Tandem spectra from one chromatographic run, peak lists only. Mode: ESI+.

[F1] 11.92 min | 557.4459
(555.4678,2%)
(557.4436,100%)

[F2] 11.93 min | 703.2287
(203.0543,3%)
(374.2410,3%)
(381.2432,3%)
(405.2494,3%)
(460.2992,5%)
(525.3549,4%)
(700.5314,16%)
(701.0394,15%)
(701.5325,19%)
(703.2295,100%)

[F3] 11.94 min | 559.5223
(158.9660,1%)
(557.4432,27%)
(559.5221,100%)

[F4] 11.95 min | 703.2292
(133.0862,3%)
(467.3051,4%)
(490.3068,3%)
(525.3309,3%)
(540.3611,4%)
(583.8894,3%)
(687.4623,3%)
(700.5360,9%)
(701.0364,16%)
(701.5438,15%)
(703.2279,100%)

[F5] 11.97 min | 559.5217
(557.4437,12%)
(559.5217,100%)

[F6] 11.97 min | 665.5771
(158.9685,1%)
(409.3328,3%)
(410.3347,1%)
(662.5074,5%)
(663.0109,4%)
(663.5120,2%)
(664.0150,2%)
(665.5749,100%)

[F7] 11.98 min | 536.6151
(203.0538,3%)
(281.2986,13%)
(282.2810,100%)
(283.2835,13%)
(284.2856,3%)
(299.3075,23%)
(300.3091,3%)
(536.6172,65%)

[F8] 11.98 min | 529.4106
(365.1059,6%)
(527.4317,71%)
(529.4125,100%)

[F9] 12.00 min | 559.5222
(557.4429,17%)
(559.5221,100%)

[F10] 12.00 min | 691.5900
(323.2976,1%)
(333.1927,1%)
(409.3348,3%)
(445.2743,1%)
(552.3832,1%)
(559.5165,2%)
(688.5422,2%)
(688.7152,1%)
(689.5225,28%)
(689.8536,1%)
(691.5894,100%)

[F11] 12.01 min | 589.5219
(203.0560,1%)
(586.4659,5%)
(587.4546,54%)
(587.5533,5%)
(589.5220,100%)

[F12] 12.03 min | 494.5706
(242.2876,2%)
(270.3153,1%)
(298.3524,2%)
(492.5528,4%)
(494.5713,100%)

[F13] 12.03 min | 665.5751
(333.1945,1%)
(377.2156,1%)
(409.3337,3%)
(410.3380,2%)
(662.5070,3%)
(663.0007,2%)
(663.3979,1%)
(663.4713,1%)
(663.5159,1%)
(664.0123,2%)
(665.5749,100%)

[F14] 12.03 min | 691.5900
(377.2150,1%)
(409.3320,2%)
(410.3347,1%)
(655.9624,1%)
(688.5033,1%)
(688.5455,1%)
(689.2703,1%)
(689.3633,1%)
(689.4307,1%)
(689.5217,13%)
(691.5912,100%)

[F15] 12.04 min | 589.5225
(203.0526,1%)
(307.2680,1%)
(586.4734,2%)
(587.3555,1%)
(587.4548,31%)
(587.5572,3%)
(589.5229,100%)

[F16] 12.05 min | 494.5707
(242.2858,3%)
(243.2865,1%)
(270.3181,1%)
(296.3330,1%)
(298.3501,2%)
(492.5569,5%)
(494.5709,100%)

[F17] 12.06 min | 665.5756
(323.3058,1%)
(409.3290,2%)
(410.3371,1%)
(439.2908,1%)
(662.5060,4%)
(663.0118,1%)
(663.4839,2%)
(664.0080,1%)
(665.5753,100%)

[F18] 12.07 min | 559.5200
(557.4438,100%)
(559.5237,85%)

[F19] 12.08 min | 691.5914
(409.3335,3%)
(410.3362,1%)
(688.5454,1%)
(689.5250,6%)
(691.5914,100%)

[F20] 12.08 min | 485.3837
(483.4092,2%)
(485.3864,100%)

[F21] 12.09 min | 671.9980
(323.2974,8%)
(333.1988,2%)
(668.4910,3%)
(668.5948,33%)
(669.4342,6%)
(669.4824,3%)
(669.5389,3%)
(669.5930,16%)
(669.8428,3%)
(669.9418,3%)
(670.0184,3%)
(670.4231,3%)
(670.4722,4%)
(671.9967,100%)

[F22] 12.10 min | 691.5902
(409.3337,3%)
(410.3358,1%)
(688.5402,1%)
(689.5231,6%)
(691.5916,100%)

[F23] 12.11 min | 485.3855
(482.5620,2%)
(483.3827,1%)
(485.3854,100%)

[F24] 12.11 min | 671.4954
(323.2975,2%)
(324.3087,1%)
(333.1934,2%)
(377.2163,2%)
(429.2947,2%)
(530.3614,4%)
(544.3824,2%)
(667.5837,4%)
(668.5912,17%)
(669.4450,4%)
(669.5071,3%)
(669.6010,5%)
(669.8467,3%)
(671.4943,100%)

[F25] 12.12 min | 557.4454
(554.3802,5%)
(555.4346,3%)
(557.4445,100%)

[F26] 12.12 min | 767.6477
(117.0899,2%)
(175.1363,1%)
(475.3095,1%)
(511.4068,2%)
(725.4853,2%)
(750.4969,1%)
(750.7648,4%)
(751.0133,5%)
(751.2705,2%)
(763.8652,2%)
(764.3592,1%)
(764.5724,3%)
(765.5385,1%)
(767.6453,100%)

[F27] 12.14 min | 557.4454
(557.4446,100%)

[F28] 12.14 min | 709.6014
(438.7889,3%)
(476.2944,2%)
(691.9642,3%)
(692.4658,5%)
(692.7291,3%)
(705.8150,3%)
(706.1452,11%)
(706.5156,18%)
(706.8121,6%)
(707.0125,9%)
(707.2867,3%)
(707.5121,8%)
(708.0144,3%)
(709.6015,100%)

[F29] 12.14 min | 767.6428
(240.2306,1%)
(313.1991,1%)
(409.2671,1%)
(511.4012,1%)
(725.2444,1%)
(725.7236,1%)
(750.5124,2%)
(750.7642,3%)
(751.0113,2%)
(751.2546,2%)
(754.3140,1%)
(764.5646,2%)
(765.5654,1%)
(767.6437,100%)

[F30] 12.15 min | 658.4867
(240.2467,6%)
(377.2212,7%)
(654.9567,6%)
(655.4453,51%)
(655.6962,54%)
(655.9544,33%)
(656.1956,30%)
(656.4577,16%)
(656.7059,8%)
(658.4878,100%)

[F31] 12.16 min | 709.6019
(203.0540,2%)
(612.4165,2%)
(691.9708,5%)
(692.2289,2%)
(692.4723,4%)
(705.8051,6%)
(706.1364,15%)
(706.4790,13%)
(706.8198,6%)
(706.8826,3%)
(707.0145,6%)
(707.0763,3%)
(707.5294,7%)
(709.6001,100%)

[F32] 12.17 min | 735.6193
(158.9612,1%)
(489.3181,2%)
(591.3887,1%)
(691.9613,2%)
(692.4631,2%)
(732.5471,9%)
(733.0408,3%)
(733.1015,2%)
(733.2974,2%)
(733.5515,28%)
(733.7014,3%)
(733.8841,3%)
(734.0714,2%)
(735.6183,100%)

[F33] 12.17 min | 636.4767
(158.9659,3%)
(377.2243,4%)
(633.4490,8%)
(633.5005,9%)
(633.6855,8%)
(633.9409,11%)
(634.4263,6%)
(634.4701,6%)
(634.9362,4%)
(636.4726,100%)

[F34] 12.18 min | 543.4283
(135.0010,2%)
(203.0543,2%)
(543.4276,100%)

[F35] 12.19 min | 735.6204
(467.3143,1%)
(481.3903,2%)
(692.4653,1%)
(732.0386,2%)
(732.4100,2%)
(732.5609,8%)
(733.0409,3%)
(733.2950,1%)
(733.3624,1%)
(733.5523,20%)
(733.6811,1%)
(733.8950,3%)
(734.0837,2%)
(735.6178,100%)

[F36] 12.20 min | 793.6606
(438.7862,1%)
(496.3216,1%)
(554.3860,1%)
(750.5182,1%)
(750.7543,2%)
(751.0159,2%)
(751.2673,1%)
(772.7798,1%)
(790.4505,1%)
(790.6149,2%)
(791.4517,1%)
(791.5950,10%)
(791.9249,1%)
(793.6602,100%)

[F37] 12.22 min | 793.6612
(467.3032,1%)
(496.3404,1%)
(511.3994,2%)
(583.3983,1%)
(750.5074,1%)
(750.7609,2%)
(751.0143,1%)
(751.2588,1%)
(772.7795,1%)
(773.2809,1%)
(790.6112,2%)
(790.9490,1%)
(791.5914,8%)
(793.6606,100%)

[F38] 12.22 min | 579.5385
(135.0071,1%)
(214.2551,1%)
(242.2845,1%)
(576.4305,3%)
(576.9361,1%)
(577.4454,4%)
(579.5377,100%)

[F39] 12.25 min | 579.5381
(135.0039,1%)
(203.0537,2%)
(242.2891,2%)
(576.4105,2%)
(577.4448,4%)
(577.5132,1%)
(577.9380,2%)
(579.5383,100%)

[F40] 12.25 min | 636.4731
(297.2906,3%)
(633.4498,11%)
(633.6829,8%)
(633.9373,5%)
(634.4333,4%)
(634.4853,7%)
(636.4724,100%)

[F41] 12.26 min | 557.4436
(555.4232,2%)
(555.4606,4%)
(557.4445,100%)

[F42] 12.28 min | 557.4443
(555.4598,2%)
(557.4447,100%)

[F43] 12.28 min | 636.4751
(297.2814,5%)
(633.4449,9%)
(633.6910,9%)
(633.9304,10%)
(634.1882,10%)
(634.4450,6%)
(636.4745,100%)

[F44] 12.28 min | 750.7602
(431.2813,5%)
(505.3311,5%)
(533.3592,3%)
(735.2478,3%)
(739.5040,4%)
(739.7732,3%)
(747.5684,60%)
(748.0421,3%)
(748.5696,36%)
(749.0943,4%)
(750.7601,100%)

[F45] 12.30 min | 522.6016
(270.3154,3%)
(519.3732,3%)
(520.5851,4%)
(522.6008,100%)

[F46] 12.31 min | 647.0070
(323.2972,4%)
(333.1910,6%)
(365.1130,3%)
(377.2150,3%)
(508.8498,3%)
(643.5232,8%)
(644.4401,19%)
(644.5172,11%)
(644.6948,35%)
(644.9410,21%)
(645.1944,10%)
(645.3340,3%)
(645.4968,100%)

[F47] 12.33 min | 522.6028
(270.3165,2%)
(520.5885,4%)
(522.6013,100%)

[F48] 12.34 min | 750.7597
(409.2695,4%)
(467.3156,3%)
(714.0552,3%)
(725.4855,3%)
(735.2722,4%)
(739.7507,4%)
(747.5687,66%)
(748.3806,3%)
(748.4603,4%)
(748.5712,43%)
(749.0579,4%)
(750.7592,100%)

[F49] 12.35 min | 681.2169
(409.2568,4%)
(496.3318,4%)
(649.4819,6%)
(678.4232,4%)
(678.5050,8%)
(678.6545,4%)
(679.0190,8%)
(679.5081,18%)
(679.5987,7%)
(681.2163,100%)

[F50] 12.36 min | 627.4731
(158.9658,4%)
(240.2360,5%)
(624.0460,10%)
(624.4816,5%)
(624.5314,5%)
(625.4315,6%)
(627.4700,100%)

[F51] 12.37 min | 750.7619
(117.0918,3%)
(175.1361,3%)
(396.9333,4%)
(724.8288,4%)
(735.7516,4%)
(736.0075,4%)
(739.5227,3%)
(739.7566,4%)
(747.4413,5%)
(747.5640,65%)
(748.5711,40%)
(750.7621,100%)

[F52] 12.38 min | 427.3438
(90.9796,1%)
(203.0586,1%)
(387.2393,2%)
(427.3445,100%)

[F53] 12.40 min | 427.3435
(135.0065,2%)
(158.9646,1%)
(203.0537,2%)
(387.2271,1%)
(424.4955,1%)
(425.3591,2%)
(427.3427,100%)

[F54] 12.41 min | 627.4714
(240.2328,2%)
(624.0428,4%)
(627.4688,100%)

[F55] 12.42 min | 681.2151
(158.9664,4%)
(388.2593,3%)
(410.2596,4%)
(439.2906,3%)
(621.4179,6%)
(678.2583,4%)
(678.4507,11%)
(678.5135,9%)
(678.6531,5%)
(678.8493,5%)
(679.0187,5%)
(679.5034,8%)
(679.5974,4%)
(681.2172,100%)

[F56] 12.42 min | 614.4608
(611.4352,6%)
(611.9327,4%)
(612.4303,5%)
(614.4611,100%)

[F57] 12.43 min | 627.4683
(624.0495,6%)
(625.9490,3%)
(627.4697,100%)

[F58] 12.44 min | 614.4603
(297.2755,4%)
(611.4269,5%)
(611.9285,4%)
(612.4230,6%)
(612.9230,5%)
(614.4601,100%)

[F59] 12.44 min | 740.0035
(431.2826,4%)
(432.2657,5%)
(460.3082,4%)
(490.8279,4%)
(724.4903,4%)
(728.4940,4%)
(736.0452,4%)
(736.5048,6%)
(736.5534,7%)
(737.0583,6%)
(737.4949,6%)
(737.5522,6%)
(737.6304,9%)
(740.0043,100%)

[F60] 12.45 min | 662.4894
(627.4695,5%)
(659.5137,99%)
(659.9899,6%)
(660.5149,41%)
(660.8529,5%)
(662.4915,100%)

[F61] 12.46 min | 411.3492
(176.0678,2%)
(411.3490,100%)

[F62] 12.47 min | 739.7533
(333.1956,5%)
(373.2423,6%)
(504.3259,3%)
(533.3316,3%)
(724.0028,4%)
(724.2574,4%)
(736.0471,7%)
(736.5446,12%)
(736.6394,4%)
(737.0340,4%)
(737.4460,3%)
(737.5689,6%)
(737.6765,3%)
(739.7517,100%)

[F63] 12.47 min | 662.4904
(334.1989,3%)
(627.4810,3%)
(627.9606,4%)
(628.4841,5%)
(659.2026,4%)
(659.5143,100%)
(660.0469,4%)
(660.5176,42%)
(662.4920,78%)

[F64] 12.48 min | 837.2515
(380.2563,3%)
(438.2888,3%)
(460.3022,3%)
(496.3328,3%)
(798.2858,3%)
(798.7986,3%)
(820.5520,3%)
(820.8011,4%)
(833.6234,7%)
(834.6373,7%)
(835.1161,4%)
(835.4664,4%)
(835.6215,21%)
(837.2526,100%)

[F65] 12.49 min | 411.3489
(410.4760,8%)
(411.2674,4%)
(411.3500,100%)
(411.4824,3%)

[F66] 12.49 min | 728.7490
(489.3199,4%)
(685.4421,7%)
(692.4633,4%)
(725.0062,8%)
(725.1564,26%)
(725.2527,8%)
(725.4876,32%)
(725.6290,20%)
(725.8212,13%)
(725.8719,7%)
(726.0880,4%)
(726.5784,5%)
(726.6375,12%)
(728.7462,100%)

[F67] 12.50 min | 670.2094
(666.9993,8%)
(667.3999,7%)
(667.7096,8%)
(668.4614,9%)
(670.2116,100%)

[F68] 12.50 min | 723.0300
(117.0906,8%)
(424.2803,6%)
(435.2892,5%)
(475.2935,6%)
(583.3984,8%)
(680.9651,6%)
(685.4438,11%)
(692.4657,6%)
(719.5384,30%)
(720.4531,6%)
(720.5371,24%)
(721.0388,5%)
(721.5118,10%)
(723.0323,100%)

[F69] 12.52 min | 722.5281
(377.2155,4%)
(438.7962,4%)
(460.2994,4%)
(525.8524,3%)
(641.4512,5%)
(702.9871,5%)
(703.4885,4%)
(703.7447,4%)
(719.4137,5%)
(719.5430,25%)
(720.4043,4%)
(720.5447,13%)
(720.6565,4%)
(722.5311,100%)

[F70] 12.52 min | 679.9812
(439.7826,39%)
(467.3193,73%)
(496.3319,37%)
(525.8641,37%)
(676.4564,45%)
(676.5252,92%)
(677.5004,100%)
(677.9620,37%)
(678.3950,48%)
(678.4417,48%)

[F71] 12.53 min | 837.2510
(115.0775,3%)
(342.2287,2%)
(409.2752,4%)
(467.3149,3%)
(576.3843,2%)
(737.4883,2%)
(798.2889,3%)
(798.5389,3%)
(833.6476,7%)
(834.6402,10%)
(834.8252,3%)
(835.1167,4%)
(835.6260,16%)
(837.2509,100%)

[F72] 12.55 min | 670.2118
(667.4077,7%)
(668.4097,5%)
(670.2093,100%)

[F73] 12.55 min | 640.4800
(135.0056,5%)
(158.9630,6%)
(637.4799,11%)
(637.5870,13%)
(637.9988,5%)
(638.4771,5%)
(640.4794,100%)

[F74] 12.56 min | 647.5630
(135.0055,2%)
(644.4442,5%)
(644.5234,4%)
(644.6973,2%)
(644.9465,2%)
(645.4987,76%)
(647.5673,100%)

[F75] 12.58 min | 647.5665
(135.0056,2%)
(365.3116,3%)
(644.5142,4%)
(644.6981,2%)
(645.1988,2%)
(645.4985,43%)
(647.5665,100%)

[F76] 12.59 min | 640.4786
(323.2975,11%)
(637.4918,10%)
(637.5785,12%)
(640.4767,100%)

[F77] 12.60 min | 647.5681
(216.9260,1%)
(365.3076,2%)
(644.5001,1%)
(644.7007,1%)
(644.9429,1%)
(645.4982,24%)
(645.5809,1%)
(647.5660,100%)

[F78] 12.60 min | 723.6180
(333.1944,1%)
(467.3206,2%)
(467.3687,2%)
(525.3584,1%)
(583.8943,2%)
(641.9393,1%)
(681.4545,1%)
(685.4426,2%)
(707.4746,1%)
(720.5453,4%)
(721.0687,1%)
(721.4979,2%)
(721.5448,2%)
(723.6191,100%)

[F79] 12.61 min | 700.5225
(240.2340,6%)
(323.3033,4%)
(681.2156,10%)
(697.9972,4%)
(698.0584,5%)
(698.2750,6%)
(698.4703,6%)
(698.6803,6%)
(698.8709,10%)
(698.9876,5%)
(700.5195,100%)

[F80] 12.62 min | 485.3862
(135.0051,2%)
(483.4102,2%)
(485.3867,100%)

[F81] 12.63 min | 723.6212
(323.2967,1%)
(333.1950,1%)
(431.2778,1%)
(467.3159,1%)
(467.3723,1%)
(496.8400,1%)
(583.3935,1%)
(681.4673,1%)
(685.4375,2%)
(687.5015,1%)
(707.4833,1%)
(720.5411,2%)
(721.5143,1%)
(723.6198,100%)

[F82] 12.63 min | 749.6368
(438.7888,1%)
(496.3380,1%)
(586.7251,1%)
(636.9163,1%)
(699.4949,1%)
(724.0129,1%)
(728.7400,1%)
(729.0033,2%)
(729.2493,2%)
(746.0515,1%)
(746.5892,2%)
(747.0585,1%)
(747.5715,20%)
(749.6362,100%)

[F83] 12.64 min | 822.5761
(496.3339,6%)
(583.8948,6%)
(819.0591,5%)
(819.3157,13%)
(819.5634,12%)
(819.6246,14%)
(819.8151,6%)
(820.0593,10%)
(820.3071,10%)
(820.5559,12%)
(820.6270,7%)
(820.8107,7%)
(821.0498,7%)
(822.5767,100%)

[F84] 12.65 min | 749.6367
(447.2977,1%)
(467.3741,1%)
(525.3604,1%)
(527.3291,1%)
(728.9874,2%)
(729.2448,1%)
(729.4904,1%)
(746.5908,2%)
(746.6763,1%)
(747.4052,1%)
(747.5659,14%)
(749.6365,100%)

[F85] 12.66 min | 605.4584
(601.4796,6%)
(602.4763,50%)
(603.4564,19%)
(603.5387,4%)
(605.4576,100%)

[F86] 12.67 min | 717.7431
(271.2671,4%)
(297.2853,13%)
(377.2188,6%)
(409.2745,5%)
(476.3092,6%)
(714.0427,28%)
(714.5445,40%)
(715.0538,18%)
(715.4847,9%)
(715.5469,10%)
(715.6907,9%)
(716.0294,6%)
(716.0923,7%)
(717.7409,100%)

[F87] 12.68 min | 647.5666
(365.3064,2%)
(366.3088,1%)
(645.5010,6%)
(647.5662,100%)

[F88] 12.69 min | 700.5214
(240.2305,3%)
(289.1733,2%)
(323.2941,3%)
(333.1920,5%)
(559.3876,3%)
(680.9722,3%)
(681.4587,2%)
(698.0138,3%)
(698.0759,5%)
(698.2817,4%)
(698.5075,3%)
(698.6551,3%)
(698.8721,5%)
(700.5192,100%)

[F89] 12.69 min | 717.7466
(297.2840,16%)
(438.2961,4%)
(447.2986,4%)
(473.9895,4%)
(505.3232,3%)
(693.4650,3%)
(714.0490,19%)
(714.4313,3%)
(714.5411,25%)
(715.0385,6%)
(715.4870,4%)
(715.5351,5%)
(716.0338,4%)
(717.7414,100%)

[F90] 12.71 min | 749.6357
(467.3774,2%)
(468.3793,1%)
(728.9940,1%)
(729.2499,1%)
(746.5996,1%)
(747.5695,8%)
(749.6354,100%)

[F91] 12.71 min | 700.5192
(166.0906,2%)
(316.2209,2%)
(323.3016,3%)
(333.1824,2%)
(377.2182,2%)
(680.9669,2%)
(681.2198,3%)
(698.0082,3%)
(698.0684,2%)
(698.2726,2%)
(698.4512,3%)
(698.8678,5%)
(698.9565,2%)
(700.5184,100%)

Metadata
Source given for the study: food metagenome
Acquired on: maXis
Preparation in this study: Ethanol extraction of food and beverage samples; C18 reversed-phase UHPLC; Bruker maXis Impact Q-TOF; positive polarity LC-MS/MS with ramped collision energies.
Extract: ethanol
Method: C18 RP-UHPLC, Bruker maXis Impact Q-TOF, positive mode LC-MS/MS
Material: food and beverage
Study: Global Foodomics dataset 3500
MassIVE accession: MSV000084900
